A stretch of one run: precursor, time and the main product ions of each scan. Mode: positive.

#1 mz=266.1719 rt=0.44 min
major [33-100%]: 249.0847, 115.0730.

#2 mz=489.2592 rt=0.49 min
major [33-100%]: 102.1289, 103.1302, 489.2527. moderate [8-33%]: 103.0904.

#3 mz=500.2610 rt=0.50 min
major [33-100%]: 387.1788, 483.3536. moderate [8-33%]: 114.0654. minor [0-8%]: 274.8771, 319.8662, 114.0885, 267.1273, 175.1286.

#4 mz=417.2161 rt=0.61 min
major [33-100%]: 417.2184. moderate [8-33%]: 119.0880, 120.0903, 354.8691, 356.9260. minor [0-8%]: 148.8984, 372.9354, 89.1182.

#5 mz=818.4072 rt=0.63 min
major [33-100%]: 415.2143, 432.2388, 818.4124, 387.1794. moderate [8-33%]: 404.2041. minor [0-8%]: 415.2418, 119.0845, 105.0707, 387.2102, 119.0927, 135.0831, 432.2640.

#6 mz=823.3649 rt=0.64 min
major [33-100%]: 437.1917. moderate [8-33%]: 409.1610, 823.3527. minor [0-8%]: 435.7981.

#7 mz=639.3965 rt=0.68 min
major [33-100%]: 225.1981. moderate [8-33%]: 415.2189. minor [0-8%]: 535.1711, 458.9867.

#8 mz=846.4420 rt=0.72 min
major [33-100%]: 415.2095, 846.4381. moderate [8-33%]: 432.2318, 432.2506. minor [0-8%]: 281.1340, 119.0892, 281.1648, 119.0808, 135.0771.

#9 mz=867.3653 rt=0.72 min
major [33-100%]: 437.1884. moderate [8-33%]: 453.1679, 453.1793. minor [0-8%]: 438.2061.

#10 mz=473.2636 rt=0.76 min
major [33-100%]: 473.2607. moderate [8-33%]: 59.0627. minor [0-8%]: 410.9398.

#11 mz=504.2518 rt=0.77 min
major [33-100%]: 504.2458. moderate [8-33%]: 74.0978. minor [0-8%]: 443.9636, 88.1096.

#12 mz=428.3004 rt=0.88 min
major [33-100%]: 428.3013. moderate [8-33%]: 271.1475, 307.9070, 100.1078, 88.1094. minor [0-8%]: 102.1293, 102.1411, 100.1185.

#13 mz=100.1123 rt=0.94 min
major [33-100%]: 55.0572, 100.1143, 83.0872. minor [0-8%]: 53.0409, 58.0690, 55.0813.

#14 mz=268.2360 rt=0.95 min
major [33-100%]: 207.9124, 208.0916, 195.1270. moderate [8-33%]: 143.1586, 73.0296.

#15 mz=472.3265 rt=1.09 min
major [33-100%]: 472.3239. minor [0-8%]: 315.1833.

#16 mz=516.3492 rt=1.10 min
major [33-100%]: 165.0940. moderate [8-33%]: 121.0632.

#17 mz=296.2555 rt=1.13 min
major [33-100%]: 149.0225. moderate [8-33%]: 279.1583, 205.0862. minor [0-8%]: 296.2541, 65.0443, 223.0907, 57.0702, 167.0743, 121.0296, 59.0488, 93.0298.

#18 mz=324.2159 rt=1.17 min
major [33-100%]: 324.2136. moderate [8-33%]: 279.1650, 88.1116, 205.0870. minor [0-8%]: 149.0232, 84.0771, 73.0305.

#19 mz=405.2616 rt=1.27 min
major [33-100%]: 405.2591. moderate [8-33%]: 256.9654, 386.9236. minor [0-8%]: 222.8844, 282.9413, 238.9099.

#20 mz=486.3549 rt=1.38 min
major [33-100%]: 486.3599. moderate [8-33%]: 88.1183, 260.0161, 451.2306. minor [0-8%]: 100.1118.

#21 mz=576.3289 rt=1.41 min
major [33-100%]: 576.3336. moderate [8-33%]: 88.1124, 559.3824. minor [0-8%]: 496.4198, 447.2534, 277.2151, 411.8091, 89.0622.

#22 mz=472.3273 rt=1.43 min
major [33-100%]: 472.3288. moderate [8-33%]: 315.1754, 427.3069. minor [0-8%]: 209.1128.

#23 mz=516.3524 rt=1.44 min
major [33-100%]: 516.3507. moderate [8-33%]: 327.2864, 471.3213.

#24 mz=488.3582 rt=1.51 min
major [33-100%]: 488.3591, 471.3248. moderate [8-33%]: 359.2088. minor [0-8%]: 89.0619, 277.2159, 121.0654, 233.1883.

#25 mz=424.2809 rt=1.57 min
major [33-100%]: 407.2592, 424.2780. moderate [8-33%]: 155.0090, 239.1466, 407.3373, 303.9480. minor [0-8%]: 253.2569, 71.0866, 241.9254, 98.9868, 342.0115, 304.0009, 301.9422, 259.9375, 137.1361, 259.9182, 114.9187, 241.9408, 105.0699, 100.1104, 320.0027, 301.9557, 214.0369.

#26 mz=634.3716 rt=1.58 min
major [33-100%]: 634.3729. minor [0-8%]: 88.1117.

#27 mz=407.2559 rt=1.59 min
major [33-100%]: 407.2522, 284.8946, 346.9923, 346.9611. moderate [8-33%]: 286.9703, 286.9191, 222.8829, 208.0282, 324.9967, 199.0201, 282.9558, 155.0170, 242.9877, 178.8914, 344.9289, 282.0603. minor [0-8%]: 363.0232, 214.9503, 214.9648, 180.9835.

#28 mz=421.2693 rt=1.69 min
major [33-100%]: 256.9993, 338.9666, 421.2674, 256.9626. moderate [8-33%]: 238.9142, 214.9532, 240.9885, 198.9575, 262.9806, 300.9975, 361.0467, 169.0241, 338.9930, 254.9179, 298.9301, 360.8894. minor [0-8%]: 272.9467, 104.9926, 360.9511, 300.8817, 300.9340, 275.0122, 240.9160, 361.0169, 358.9414, 342.9510, 340.9465, 338.0676.

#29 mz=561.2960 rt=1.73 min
major [33-100%]: 561.2977. moderate [8-33%]: 500.9632, 59.0611, 441.0935. minor [0-8%]: 396.9213, 394.9587.

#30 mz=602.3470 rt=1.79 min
major [33-100%]: 602.3449. moderate [8-33%]: 240.2673, 490.2387. minor [0-8%]: 100.1116, 503.2353, 488.2426.

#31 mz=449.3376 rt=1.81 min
major [33-100%]: 449.3316, 285.0145, 59.0616. moderate [8-33%]: 227.2024, 328.9936, 326.9691, 222.9216, 222.8120, 344.9866, 238.9641. minor [0-8%]: 405.0325.

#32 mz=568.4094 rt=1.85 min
major [33-100%]: 510.3540. moderate [8-33%]: 184.0723, 568.4101. minor [0-8%]: 492.3444, 104.1082.

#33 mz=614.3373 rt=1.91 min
major [33-100%]: 614.3403, 532.3412. moderate [8-33%]: 473.2587, 451.2151, 554.3215. minor [0-8%]: 511.2206, 451.2384, 104.1053, 262.0852, 473.2874, 552.2889, 146.9740.

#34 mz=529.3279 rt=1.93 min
major [33-100%]: 529.3264. moderate [8-33%]: 104.1068, 445.1999, 492.3568. minor [0-8%]: 433.2116, 433.2704, 162.9452, 163.0160, 327.2857, 316.9420.

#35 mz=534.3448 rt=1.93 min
major [33-100%]: 534.3465. moderate [8-33%]: 475.2688, 517.2665, 474.2704. minor [0-8%]: 517.2369, 119.0849, 475.2961, 146.9791, 105.1069.

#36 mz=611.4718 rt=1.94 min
major [33-100%]: 510.3531, 551.3105, 511.3551, 104.1079. moderate [8-33%]: 549.2999, 184.0808, 512.3485, 527.2042, 532.3311, 510.3757, 532.3478, 603.1880, 448.2113. minor [0-8%]: 581.3447, 162.9479, 126.0890.

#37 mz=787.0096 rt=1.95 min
major [33-100%]: 532.3356, 473.2659. moderate [8-33%]: 787.0042. minor [0-8%]: 104.1073, 533.3465, 533.3296.

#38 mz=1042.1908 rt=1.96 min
major [33-100%]: 532.3376, 473.2634. moderate [8-33%]: 1042.1852, 533.3420. minor [0-8%]: 524.3743, 613.4692, 104.1091, 327.2880, 474.2750.

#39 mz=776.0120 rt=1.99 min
major [33-100%]: 532.3364, 510.3571, 776.0126. moderate [8-33%]: 473.2657. minor [0-8%]: 533.3240, 492.3477, 104.1083, 533.3447, 184.0731, 327.2945, 511.3471.

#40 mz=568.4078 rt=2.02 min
major [33-100%]: 510.3559. moderate [8-33%]: 568.4086, 184.0733. minor [0-8%]: 492.3453, 104.1079.

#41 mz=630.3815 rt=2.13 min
major [33-100%]: 630.3777. moderate [8-33%]: 531.2738, 527.2040. minor [0-8%]: 119.0846, 532.3405, 263.1315, 455.1880, 100.1119, 133.0669, 473.2578, 531.0115, 261.1171, 307.1211, 304.0177, 533.0006, 397.1837, 262.0820, 548.3074, 517.0267, 508.1051, 411.1852, 203.0109, 360.0473, 244.9519, 532.3100, 531.3054, 467.1830, 570.1830.

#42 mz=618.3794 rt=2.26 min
major [33-100%]: 618.3722. moderate [8-33%]: 88.1161, 558.1069, 530.1863. minor [0-8%]: 558.1403.

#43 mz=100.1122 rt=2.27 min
major [33-100%]: 55.0571, 100.1140, 83.0874. minor [0-8%]: 53.0434, 58.0681.

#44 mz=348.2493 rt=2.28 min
major [33-100%]: 331.0007, 348.2493, 98.9849, 176.9909. moderate [8-33%]: 331.0174, 253.0023, 254.9952. minor [0-8%]: 294.8943, 287.9312, 262.9782, 174.9844.

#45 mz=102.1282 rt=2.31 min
major [33-100%]: 102.1294. moderate [8-33%]: 60.0465, 60.0829. minor [0-8%]: 58.0673.

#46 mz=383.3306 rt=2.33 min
major [33-100%]: 323.0024, 383.3284. moderate [8-33%]: 339.0211, 172.9770, 107.0495. minor [0-8%]: 130.9278.

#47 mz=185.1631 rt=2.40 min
major [33-100%]: 185.1661. moderate [8-33%]: 143.1196, 84.0874. minor [0-8%]: 84.0820.

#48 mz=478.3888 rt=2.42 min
major [33-100%]: 478.3862, 88.1138. moderate [8-33%]: 357.9305. minor [0-8%]: 371.0991.

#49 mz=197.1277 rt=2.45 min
major [33-100%]: 197.1290. moderate [8-33%]: 113.0302. minor [0-8%]: 155.0801, 152.9257.

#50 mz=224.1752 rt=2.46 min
major [33-100%]: 207.0794, 164.1294. moderate [8-33%]: 182.1319.

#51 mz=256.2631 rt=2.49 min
major [33-100%]: 239.1471, 256.2654, 163.0751. moderate [8-33%]: 133.0865, 105.0378, 195.9602, 127.0858, 154.9769, 89.0620. minor [0-8%]: 238.1457, 84.0827, 195.9441, 77.0405, 113.9533, 59.0632.

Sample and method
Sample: material: lipid standards; method: QTOF positive mode; run type: standard
Title: Metabolomics Workbench ST000777 - GNPS - Metabolic Adaptations to Chronic and Acute Exercise in Overweight Adults (ATX-Study) preliminary data
Tags: Metabolomics Workbench, ST000777, MS analysis
Repository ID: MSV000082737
